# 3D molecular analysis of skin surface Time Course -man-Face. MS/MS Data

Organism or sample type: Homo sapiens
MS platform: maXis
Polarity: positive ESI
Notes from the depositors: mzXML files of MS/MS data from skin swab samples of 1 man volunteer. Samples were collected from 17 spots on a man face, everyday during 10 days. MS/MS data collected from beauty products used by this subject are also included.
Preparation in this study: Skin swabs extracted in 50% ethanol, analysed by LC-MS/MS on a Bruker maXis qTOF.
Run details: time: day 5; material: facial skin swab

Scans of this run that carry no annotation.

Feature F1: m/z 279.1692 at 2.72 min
[
- 86.095 244
- 87.997 344
- 98.852 233
- 103.051 261
- 107.060 278
- 110.104 266
- 120.080 621
- 130.172 289
- 166.085 999
- 167.102 322
- 171.122 361
- 187.044 283
- 191.100 327
- 192.987 278
- 202.100 244
- 212.156 244
- 235.126 272
- 260.114 261
- 262.143 250
- 267.087 283
- 270.206 289
- 277.083 261
]

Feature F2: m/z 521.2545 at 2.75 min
[
- 86.908 91
- 220.061 87
- 220.135 93
- 241.062 89
- 301.142 89
- 305.200 85
- 325.704 105
- 419.127 93
- 458.905 97
- 459.557 113
- 460.125 85
- 475.267 123
- 477.226 111
- 480.498 115
- 489.957 101
- 498.493 159
- 502.285 83
- 507.500 85
- 519.133 216
- 519.165 97
- 519.319 85
- 521.258 999
]

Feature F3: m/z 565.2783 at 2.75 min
[
- 110.079 228
- 111.102 326
- 148.127 254
- 190.954 254
- 205.044 228
- 267.158 450
- 308.142 243
- 323.144 223
- 337.127 238
- 338.115 228
- 346.155 228
- 350.273 290
- 397.282 264
- 430.156 223
- 451.660 223
- 510.230 248
- 534.073 238
- 544.787 300
- 561.531 305
- 562.158 223
- 562.781 248
- 565.282 999
]

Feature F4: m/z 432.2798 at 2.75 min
[
- 156.080 330
- 206.924 330
- 216.119 390
- 228.138 398
- 243.069 330
- 268.999 322
- 297.081 313
- 297.132 339
- 300.136 466
- 315.137 330
- 322.175 322
- 327.203 330
- 335.080 347
- 342.653 457
- 352.138 415
- 391.213 508
- 415.255 999
- 416.250 517
- 421.220 533
- 424.224 390
- 424.749 364
- 430.244 449
]

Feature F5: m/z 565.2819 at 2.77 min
[
- 187.077 147
- 265.093 117
- 283.150 197
- 286.733 128
- 291.159 114
- 298.104 119
- 339.210 122
- 349.216 111
- 361.201 111
- 389.109 114
- 393.191 117
- 411.676 119
- 413.200 119
- 436.203 105
- 467.235 114
- 488.135 122
- 532.946 158
- 552.073 114
- 561.314 164
- 562.338 111
- 563.134 164
- 565.284 999
]

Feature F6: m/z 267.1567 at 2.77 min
[
- 97.059 108
- 107.140 119
- 120.084 131
- 121.067 119
- 128.059 114
- 129.070 99
- 129.954 136
- 131.084 128
- 163.148 128
- 163.975 142
- 191.108 131
- 198.997 136
- 206.103 142
- 207.104 114
- 211.209 114
- 226.114 133
- 232.126 102
- 239.107 105
- 247.226 125
- 249.115 133
- 262.014 102
- 267.158 999
]

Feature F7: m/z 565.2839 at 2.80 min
[
- 108.073 158
- 240.278 148
- 252.189 131
- 266.138 178
- 297.156 131
- 430.131 141
- 440.132 135
- 511.849 168
- 520.590 219
- 529.245 158
- 533.287 185
- 538.497 198
- 539.588 205
- 546.117 202
- 556.731 145
- 562.130 128
- 562.258 151
- 562.819 151
- 563.135 262
- 563.191 141
- 563.287 222
- 565.282 999
]

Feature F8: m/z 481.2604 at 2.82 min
[
- 110.073 114
- 136.071 129
- 180.914 136
- 214.062 95
- 226.102 99
- 238.059 95
- 238.083 97
- 251.074 148
- 263.127 114
- 268.125 99
- 307.109 109
- 313.190 95
- 363.963 136
- 370.700 109
- 377.177 102
- 396.854 112
- 407.053 126
- 410.159 114
- 470.226 170
- 475.987 184
- 479.241 104
- 481.267 999
]

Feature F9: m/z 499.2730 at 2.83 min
[
- 133.088 166
- 137.062 192
- 163.165 166
- 181.045 215
- 220.132 181
- 224.095 207
- 233.122 173
- 237.108 173
- 239.151 185
- 240.090 173
- 243.122 173
- 261.129 170
- 279.159 173
- 281.148 222
- 305.166 170
- 323.162 181
- 383.266 173
- 466.268 200
- 497.187 177
- 497.231 317
- 497.657 181
- 499.278 999
]

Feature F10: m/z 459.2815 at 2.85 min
[
- 103.069 244
- 104.102 239
- 133.051 255
- 133.076 217
- 153.056 212
- 199.067 266
- 225.067 217
- 239.123 255
- 241.004 223
- 241.067 999
- 245.140 228
- 252.170 239
- 265.166 391
- 283.072 255
- 285.128 228
- 309.201 250
- 323.373 239
- 338.118 212
- 369.222 244
- 423.716 402
- 457.221 348
- 459.279 510
]

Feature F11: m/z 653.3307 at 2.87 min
[
- 220.070 157
- 263.153 171
- 268.051 180
- 268.132 273
- 279.151 296
- 285.132 250
- 306.136 278
- 307.147 194
- 309.909 240
- 349.101 204
- 400.092 166
- 476.100 171
- 489.935 240
- 495.679 264
- 528.165 213
- 569.283 185
- 586.184 171
- 605.622 282
- 630.804 291
- 633.401 199
- 650.653 227
- 653.331 999
]

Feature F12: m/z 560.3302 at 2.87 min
[
- 111.040 280
- 255.121 280
- 264.980 274
- 267.217 280
- 299.146 318
- 323.144 318
- 342.097 286
- 402.193 280
- 419.156 293
- 442.264 420
- 444.150 388
- 459.408 293
- 504.027 305
- 526.977 299
- 542.264 293
- 543.312 903
- 544.315 274
- 555.679 280
- 557.250 261
- 557.866 286
- 558.197 280
- 560.328 999
]

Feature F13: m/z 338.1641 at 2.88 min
[
- 118.066 212
- 120.088 246
- 144.119 186
- 157.126 169
- 177.098 195
- 193.097 151
- 225.106 208
- 240.985 177
- 241.140 229
- 265.156 186
- 276.093 203
- 289.175 234
- 293.173 164
- 298.121 156
- 303.152 156
- 305.155 190
- 311.108 234
- 318.165 186
- 321.115 182
- 332.143 242
- 336.193 186
- 338.160 999
]

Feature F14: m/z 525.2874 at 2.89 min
[
- 181.061 156
- 211.067 153
- 217.075 141
- 219.106 153
- 220.070 153
- 238.083 138
- 267.155 213
- 281.136 195
- 305.221 162
- 306.129 141
- 308.149 147
- 367.805 234
- 419.234 147
- 425.705 159
- 453.176 192
- 459.967 183
- 470.191 138
- 481.898 141
- 519.941 198
- 522.257 192
- 523.274 306
- 525.288 999
]

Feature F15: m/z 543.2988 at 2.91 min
[
- 98.872 135
- 111.044 128
- 133.081 280
- 177.110 202
- 181.045 181
- 197.251 126
- 208.071 114
- 243.130 120
- 263.062 122
- 327.171 122
- 348.180 118
- 349.181 135
- 390.237 128
- 394.210 116
- 445.250 116
- 462.202 126
- 498.484 145
- 507.490 200
- 510.006 206
- 541.189 118
- 541.272 227
- 543.299 999
]

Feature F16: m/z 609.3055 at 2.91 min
[
- 167.132 94
- 219.126 74
- 265.106 76
- 267.161 71
- 273.135 82
- 282.998 74
- 307.172 65
- 329.157 67
- 354.196 65
- 421.825 65
- 431.131 74
- 474.109 87
- 478.723 109
- 507.576 77
- 523.574 79
- 543.947 79
- 549.177 74
- 591.366 70
- 603.782 71
- 606.222 82
- 607.215 112
- 609.307 999
]

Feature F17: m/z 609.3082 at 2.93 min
[
- 125.168 40
- 188.053 58
- 269.166 42
- 287.027 41
- 291.121 39
- 297.149 43
- 307.192 45
- 309.187 51
- 323.183 40
- 333.185 41
- 338.206 40
- 343.110 45
- 361.182 48
- 363.276 48
- 497.187 45
- 523.150 65
- 592.896 40
- 600.305 42
- 606.024 57
- 606.355 40
- 607.352 40
- 609.308 999
]

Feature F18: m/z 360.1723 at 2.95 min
[
- 113.051 260
- 130.049 279
- 134.049 298
- 146.049 331
- 199.181 266
- 209.063 260
- 241.068 324
- 241.133 324
- 271.034 376
- 274.343 272
- 278.091 389
- 295.135 298
- 307.154 311
- 313.201 272
- 314.068 344
- 326.714 311
- 328.093 331
- 339.214 311
- 349.179 318
- 351.776 370
- 353.204 422
- 360.176 999
]

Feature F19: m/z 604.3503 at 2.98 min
[
- 129.102 241
- 136.071 241
- 137.104 251
- 215.123 221
- 259.097 241
- 299.191 276
- 341.744 231
- 393.199 221
- 416.216 271
- 445.149 221
- 481.654 246
- 524.248 336
- 541.777 236
- 565.287 226
- 584.552 266
- 587.322 999
- 588.319 276
- 592.567 221
- 593.944 346
- 594.730 211
- 602.839 226
- 604.351 819
]

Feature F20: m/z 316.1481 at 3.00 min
[
- 108.050 72
- 114.110 56
- 119.070 55
- 121.098 55
- 130.061 76
- 133.058 70
- 149.062 56
- 155.104 76
- 159.088 98
- 165.052 52
- 171.118 59
- 196.132 69
- 207.145 53
- 219.121 73
- 223.074 62
- 223.098 60
- 230.081 60
- 272.182 73
- 273.166 62
- 300.128 59
- 302.163 62
- 316.151 999
]

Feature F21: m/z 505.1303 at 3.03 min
[
- 100.079 121
- 121.100 108
- 123.086 91
- 156.996 112
- 166.128 115
- 191.144 172
- 209.167 115
- 211.164 102
- 233.165 93
- 267.158 108
- 288.100 100
- 376.652 121
- 389.271 100
- 453.714 100
- 457.448 121
- 470.224 112
- 483.669 123
- 493.886 129
- 500.334 129
- 503.098 98
- 503.246 108
- 505.129 999
]

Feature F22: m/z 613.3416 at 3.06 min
[
- 173.129 151
- 181.048 148
- 191.084 145
- 225.094 151
- 252.050 151
- 263.049 151
- 297.139 165
- 304.366 145
- 307.112 148
- 395.195 155
- 475.983 172
- 536.084 256
- 544.137 158
- 545.782 209
- 570.057 168
- 580.051 266
- 589.426 158
- 605.377 158
- 610.313 310
- 611.306 225
- 611.819 209
- 613.339 999
]

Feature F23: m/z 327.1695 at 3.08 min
[
- 99.044 400
- 112.044 481
- 137.060 999
- 142.982 381
- 159.115 554
- 165.087 454
- 167.035 454
- 177.108 372
- 181.052 490
- 188.110 545
- 197.075 381
- 219.067 363
- 219.140 563
- 252.119 390
- 253.081 481
- 283.155 363
- 285.266 372
- 295.152 418
- 303.149 400
- 311.136 445
- 325.202 936
- 325.239 436
]

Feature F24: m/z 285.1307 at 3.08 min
[
- 101.055 106
- 109.102 109
- 122.068 126
- 125.130 137
- 143.068 121
- 167.143 109
- 187.169 114
- 205.107 99
- 207.133 101
- 217.042 101
- 224.247 89
- 225.219 99
- 241.065 96
- 243.118 121
- 243.230 111
- 255.095 114
- 257.245 111
- 265.139 111
- 279.227 104
- 283.107 144
- 283.266 131
- 285.131 999
]

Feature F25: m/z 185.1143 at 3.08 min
[
- 97.965 216
- 99.062 269
- 104.971 144
- 127.063 192
- 128.120 38
- 141.961 240
- 142.067 139
- 143.956 183
- 162.011 192
- 170.060 245
- 183.094 202
- 183.172 187
- 185.116 999
]

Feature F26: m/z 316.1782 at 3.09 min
[
- 105.071 839
- 133.058 892
- 133.085 928
- 144.091 963
- 152.043 803
- 171.084 910
- 173.074 803
- 179.106 803
- 188.102 803
- 198.088 999
- 207.153 856
- 219.123 910
- 228.132 767
- 230.090 803
- 234.233 892
- 241.075 821
- 271.145 999
- 274.159 856
- 275.079 928
- 284.178 963
- 298.090 767
- 299.142 839
]

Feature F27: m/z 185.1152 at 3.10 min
[
- 98.955 141
- 106.147 138
- 107.027 125
- 107.082 119
- 115.967 135
- 124.990 113
- 125.989 150
- 137.096 153
- 141.955 169
- 144.005 125
- 145.079 132
- 145.927 97
- 159.965 119
- 161.975 128
- 163.117 147
- 163.942 122
- 165.093 144
- 168.143 41
- 183.105 122
- 185.114 999
]

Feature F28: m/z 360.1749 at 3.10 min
[
- 121.078 44
- 122.033 52
- 135.063 54
- 137.061 58
- 145.053 49
- 159.090 52
- 163.075 58
- 199.184 87
- 203.111 49
- 216.120 50
- 227.177 120
- 250.157 50
- 263.980 56
- 283.139 56
- 290.114 45
- 298.169 53
- 340.259 45
- 341.656 51
- 349.168 64
- 358.158 70
- 358.252 91
- 360.175 999
]

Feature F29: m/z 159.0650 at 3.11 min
[
- 107.957 290
- 116.974 265
- 117.050 228
- 119.977 222
- 139.075 308
- 141.089 191
- 141.958 191
- 146.813 130
- 159.066 999
]

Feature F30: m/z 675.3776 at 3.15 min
[
- 142.107 467
- 177.108 459
- 261.139 427
- 301.049 467
- 349.179 443
- 395.195 379
- 481.264 387
- 515.250 362
- 558.512 467
- 575.215 451
- 587.340 379
- 601.631 411
- 617.340 379
- 622.558 443
- 625.267 379
- 627.125 451
- 647.311 491
- 668.321 483
- 672.087 516
- 672.815 459
- 673.311 411
- 675.378 999
]

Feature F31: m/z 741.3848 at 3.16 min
[
- 201.139 55
- 214.053 71
- 288.144 54
- 325.072 58
- 352.183 53
- 364.225 52
- 407.222 55
- 453.951 57
- 477.117 62
- 511.169 51
- 515.151 53
- 567.162 64
- 627.210 76
- 636.510 69
- 666.347 55
- 688.162 58
- 700.339 86
- 702.530 72
- 738.798 53
- 739.367 57
- 739.651 59
- 741.386 999
]

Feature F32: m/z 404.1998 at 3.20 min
[
- 136.901 107
- 153.083 135
- 163.069 133
- 185.116 112
- 186.117 95
- 188.102 120
- 217.080 102
- 224.104 135
- 227.054 189
- 230.994 95
- 238.212 95
- 250.085 112
- 267.165 110
- 272.151 118
- 291.104 107
- 314.801 115
- 330.108 118
- 331.121 130
- 349.183 115
- 384.157 95
- 401.188 102
- 404.199 999
]

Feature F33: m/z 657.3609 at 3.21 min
[
- 107.051 226
- 110.073 231
- 182.064 241
- 185.057 211
- 227.063 221
- 343.103 216
- 358.249 221
- 382.713 231
- 395.198 231
- 462.219 226
- 546.373 261
- 608.014 266
- 619.299 361
- 645.859 221
- 650.967 311
- 653.524 321
- 654.598 236
- 654.791 271
- 655.289 216
- 655.361 291
- 655.859 472
- 657.364 999
]

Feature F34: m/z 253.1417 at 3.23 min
[
- 109.118 102
- 120.101 104
- 131.059 88
- 135.116 113
- 141.091 92
- 148.819 76
- 151.115 95
- 192.097 85
- 195.177 90
- 209.077 88
- 213.009 83
- 219.206 76
- 231.929 83
- 236.189 108
- 236.927 95
- 237.220 78
- 238.185 92
- 247.091 113
- 251.120 113
- 251.147 127
- 251.248 53
- 253.141 999
]

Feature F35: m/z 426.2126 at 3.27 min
[
- 107.045 54
- 173.131 79
- 182.072 56
- 205.124 56
- 209.088 68
- 215.106 51
- 233.058 55
- 241.070 59
- 249.041 55
- 252.125 60
- 253.147 58
- 258.953 55
- 295.080 76
- 336.145 60
- 354.113 54
- 355.177 62
- 364.244 71
- 376.871 79
- 409.248 54
- 415.227 67
- 420.857 84
- 426.214 999
]

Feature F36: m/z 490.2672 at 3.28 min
[
- 147.085 814
- 177.106 707
- 195.124 645
- 215.138 875
- 221.102 753
- 239.116 691
- 243.121 737
- 261.136 753
- 262.124 722
- 349.678 814
- 371.206 707
- 382.989 691
- 385.201 768
- 390.174 891
- 393.212 830
- 401.144 891
- 401.981 722
- 406.198 891
- 464.760 999
- 487.581 845
- 488.250 891
- 488.592 707
]

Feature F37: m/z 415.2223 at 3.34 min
[
- 188.110 464
- 217.110 393
- 227.192 409
- 230.114 708
- 241.025 488
- 243.125 464
- 252.125 448
- 261.126 590
- 274.136 999
- 283.139 559
- 284.199 433
- 288.911 401
- 296.148 858
- 371.190 448
- 376.841 440
- 383.823 440
- 394.858 456
- 401.208 425
- 412.735 425
- 413.173 519
- 413.199 590
- 415.221 653
]

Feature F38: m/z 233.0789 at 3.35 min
[
- 108.090 253
- 143.959 95
- 144.079 129
- 163.051 191
- 166.156 133
- 170.133 162
- 204.088 199
- 213.111 174
- 226.119 166
- 231.100 187
- 233.077 999
]

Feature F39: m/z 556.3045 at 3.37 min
[
- 124.040 430
- 154.122 372
- 155.082 401
- 211.177 445
- 230.105 357
- 261.133 532
- 274.136 365
- 293.677 387
- 340.164 357
- 349.181 481
- 351.146 379
- 427.111 401
- 437.239 715
- 463.285 387
- 510.275 408
- 532.942 445
- 534.295 394
- 539.662 460
- 540.277 372
- 552.773 685
- 553.860 379
- 556.302 999
]

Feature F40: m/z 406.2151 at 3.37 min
[
- 98.961 252
- 120.079 263
- 166.089 540
- 173.084 196
- 194.117 237
- 199.095 252
- 199.123 221
- 217.136 216
- 225.157 196
- 235.086 221
- 235.178 288
- 249.082 268
- 294.172 211
- 295.262 216
- 328.216 283
- 374.130 268
- 385.869 221
- 386.401 304
- 389.188 273
- 395.717 252
- 404.205 891
- 406.214 999
]

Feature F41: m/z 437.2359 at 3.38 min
[
- 149.969 427
- 156.072 452
- 182.050 359
- 188.103 487
- 199.078 495
- 208.102 563
- 217.098 401
- 221.075 401
- 230.081 521
- 230.113 384
- 274.154 435
- 296.151 367
- 349.167 384
- 392.197 401
- 393.207 401
- 398.028 393
- 414.188 384
- 426.025 546
- 426.759 580
- 435.194 572
- 435.435 401
- 437.233 999
]

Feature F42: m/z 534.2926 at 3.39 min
[
- 227.108 670
- 241.767 594
- 261.142 569
- 349.681 632
- 393.212 733
- 397.052 619
- 434.243 645
- 437.236 771
- 443.705 594
- 459.233 708
- 473.247 834
- 480.199 607
- 490.771 733
- 503.231 632
- 511.944 582
- 514.301 796
- 523.300 999
- 526.761 594
- 531.307 619
- 531.810 594
- 532.194 645
- 534.293 607
]

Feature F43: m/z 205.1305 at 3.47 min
[
- 151.906 115
- 156.981 197
- 166.002 230
- 178.119 879
- 191.976 168
- 203.196 91
- 205.131 999
]

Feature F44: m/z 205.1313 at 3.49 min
[
- 92.080 148
- 119.050 125
- 150.081 188
- 156.966 119
- 157.021 76
- 157.088 211
- 158.960 102
- 178.042 63
- 178.120 280
- 179.113 171
- 179.124 148
- 186.082 49
- 186.954 105
- 205.131 999
]

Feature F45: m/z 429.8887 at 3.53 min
[
- 143.049 62
- 159.090 74
- 161.128 74
- 177.135 80
- 191.103 71
- 199.095 71
- 211.117 77
- 229.143 74
- 231.051 79
- 262.143 107
- 287.148 66
- 311.178 64
- 313.151 62
- 314.075 64
- 331.175 64
- 393.205 120
- 403.223 92
- 406.242 92
- 410.228 77
- 427.349 72
- 428.230 100
- 429.886 999
]

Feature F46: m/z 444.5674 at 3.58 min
[
- 102.988 698
- 213.099 777
- 215.088 619
- 233.064 825
- 239.125 619
- 239.147 682
- 249.864 666
- 265.126 841
- 288.127 634
- 294.079 777
- 299.149 746
- 327.191 999
- 331.175 999
- 372.122 730
- 393.219 603
- 399.232 634
- 408.250 714
- 415.204 825
- 422.172 603
- 422.843 825
- 425.339 634
- 441.745 650
]

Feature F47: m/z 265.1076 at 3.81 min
[
- 105.067 337
- 112.988 431
- 115.052 347
- 117.067 337
- 127.052 452
- 130.040 231
- 131.047 579
- 146.069 473
- 163.005 473
- 173.058 442
- 190.053 515
- 205.079 999
- 217.093 579
- 220.136 452
- 220.960 484
- 223.086 547
- 239.009 305
- 242.108 473
- 247.110 536
- 263.127 715
- 265.109 452
]

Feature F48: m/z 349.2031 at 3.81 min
[
- 129.061 296
- 131.081 236
- 143.077 220
- 156.057 198
- 166.097 241
- 204.187 187
- 211.139 241
- 212.089 230
- 215.111 274
- 217.157 198
- 230.144 220
- 246.763 241
- 247.126 187
- 257.150 318
- 267.070 247
- 285.168 274
- 293.135 209
- 303.183 269
- 308.264 220
- 333.199 230
- 347.140 225
- 349.202 999
]

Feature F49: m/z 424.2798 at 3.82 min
[
- 112.082 290
- 130.092 274
- 134.031 395
- 157.096 322
- 175.114 306
- 207.030 419
- 214.164 387
- 225.079 290
- 225.145 395
- 288.174 322
- 291.175 346
- 301.087 322
- 312.194 322
- 327.210 330
- 341.196 322
- 361.231 379
- 370.247 290
- 396.145 435
- 407.013 290
- 421.204 395
- 422.189 298
- 424.277 999
]

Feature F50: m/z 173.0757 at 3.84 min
[
- 95.089 999
- 137.958 759
- 148.018 340
- 170.970 879
- 171.059 839
- 171.199 220
]

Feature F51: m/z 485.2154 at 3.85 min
[
- 124.086 213
- 125.099 195
- 177.116 200
- 191.037 209
- 223.101 226
- 237.117 200
- 290.880 209
- 315.169 204
- 326.002 243
- 363.166 195
- 383.083 213
- 401.088 217
- 422.062 204
- 435.140 226
- 462.681 226
- 467.144 256
- 471.490 195
- 478.544 265
- 482.221 200
- 482.514 304
- 483.253 304
- 485.212 999
]

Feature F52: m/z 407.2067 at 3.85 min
[
- 107.082 305
- 121.120 298
- 140.114 276
- 194.111 326
- 207.093 453
- 216.149 390
- 219.132 319
- 245.071 340
- 277.706 369
- 279.024 255
- 281.169 283
- 337.200 269
- 341.236 305
- 350.165 290
- 355.211 333
- 359.221 255
- 361.287 255
- 391.252 276
- 405.152 347
- 405.192 283
- 405.231 453
- 407.204 999
]

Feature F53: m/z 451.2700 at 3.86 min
[
- 88.895 504
- 110.068 414
- 155.104 450
- 169.086 396
- 171.090 369
- 183.105 360
- 201.161 567
- 227.129 495
- 245.087 405
- 245.141 387
- 257.095 405
- 272.839 477
- 312.218 396
- 361.113 468
- 387.337 405
- 431.207 369
- 433.232 360
- 433.311 441
- 434.273 360
- 448.211 396
- 449.254 999
- 449.720 549
]

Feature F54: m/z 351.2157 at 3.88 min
[
- 106.032 102
- 111.084 108
- 156.050 95
- 157.918 127
- 181.077 29
- 203.074 56
- 233.080 63
- 241.075 81
- 260.001 68
- 285.164 104
- 285.989 43
- 304.172 23
- 328.223 56
- 332.945 95
- 333.159 52
- 334.232 56
- 349.192 271
- 351.213 999
]

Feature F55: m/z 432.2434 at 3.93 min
[
- 139.109 867
- 151.041 848
- 162.127 697
- 165.129 829
- 173.113 697
- 182.104 886
- 193.083 829
- 211.134 848
- 222.091 754
- 257.198 716
- 259.152 999
- 265.174 735
- 284.080 754
- 290.154 829
- 293.207 792
- 299.184 980
- 304.118 773
- 311.225 716
- 336.185 867
- 398.239 773
- 417.450 961
- 430.216 754
]

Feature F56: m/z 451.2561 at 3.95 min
[
- 138.058 241
- 155.067 236
- 163.008 200
- 165.091 205
- 191.103 230
- 195.147 236
- 227.051 215
- 235.132 200
- 250.072 307
- 254.174 236
- 271.034 210
- 340.928 292
- 361.886 195
- 381.215 195
- 385.178 241
- 432.239 266
- 440.049 215
- 449.244 287
- 449.254 343
- 449.270 405
- 449.379 195
- 451.253 999
]

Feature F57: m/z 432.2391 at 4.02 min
[
- 151.117 116
- 178.061 137
- 193.034 143
- 211.119 135
- 212.109 121
- 226.946 118
- 227.129 143
- 240.107 277
- 258.124 110
- 275.135 110
- 287.141 121
- 293.205 242
- 294.206 116
- 304.123 116
- 308.159 108
- 344.261 124
- 357.958 124
- 371.232 121
- 413.293 121
- 414.230 415
- 430.233 140
- 432.238 999
]

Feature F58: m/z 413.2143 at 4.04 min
[
- 133.101 212
- 139.120 223
- 153.098 148
- 171.074 182
- 192.070 155
- 195.035 144
- 196.065 151
- 207.130 140
- 221.122 182
- 257.150 140
- 265.152 193
- 270.179 148
- 280.163 151
- 293.155 144
- 311.217 170
- 331.143 170
- 334.145 189
- 393.266 223
- 410.235 148
- 411.225 238
- 411.268 178
- 413.211 999
]

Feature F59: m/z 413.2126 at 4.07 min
[
- 123.042 222
- 155.109 201
- 157.101 227
- 165.019 259
- 178.076 270
- 181.055 254
- 182.195 190
- 203.128 275
- 207.139 238
- 226.958 206
- 249.129 238
- 293.148 201
- 321.083 360
- 358.237 227
- 370.228 201
- 379.073 196
- 387.125 238
- 411.174 396
- 411.197 301
- 411.229 196
- 411.276 322
- 413.210 999
]

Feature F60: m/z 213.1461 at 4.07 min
[
- 86.031 448
- 99.046 370
- 115.051 233
- 115.069 181
- 122.061 362
- 127.931 250
- 133.099 319
- 135.114 732
- 139.112 370
- 141.096 370
- 168.070 293
- 175.151 551
- 176.114 293
- 176.151 405
- 194.155 362
- 195.135 284
- 211.135 319
- 211.177 405
- 213.143 999
]

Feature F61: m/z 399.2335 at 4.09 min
[
- 121.065 999
- 123.077 672
- 125.095 618
- 148.052 818
- 165.083 818
- 169.083 890
- 203.182 745
- 216.116 654
- 234.077 781
- 237.086 709
- 241.155 926
- 243.121 654
- 243.152 799
- 279.234 727
- 343.228 909
- 362.279 636
- 365.221 745
- 380.166 618
- 382.218 709
- 382.284 890
- 383.063 745
- 397.214 727
]

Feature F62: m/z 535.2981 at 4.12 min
[
- 133.062 688
- 179.050 607
- 201.119 729
- 243.099 621
- 285.084 553
- 299.169 823
- 319.206 648
- 330.176 567
- 331.157 567
- 333.871 715
- 378.248 500
- 408.355 715
- 423.306 567
- 445.257 500
- 464.279 634
- 477.194 769
- 497.355 540
- 499.323 661
- 517.317 540
- 526.245 634
- 532.264 648
- 533.272 999
]

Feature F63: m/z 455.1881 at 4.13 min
[
- 174.188 56
- 184.786 54
- 193.072 57
- 193.994 62
- 207.104 54
- 237.107 52
- 265.083 60
- 283.028 52
- 292.144 79
- 296.127 60
- 307.715 58
- 343.147 48
- 410.094 46
- 436.274 46
- 439.289 54
- 440.152 50
- 448.476 57
- 452.271 103
- 453.188 60
- 453.217 53
- 453.254 120
- 455.188 999
]
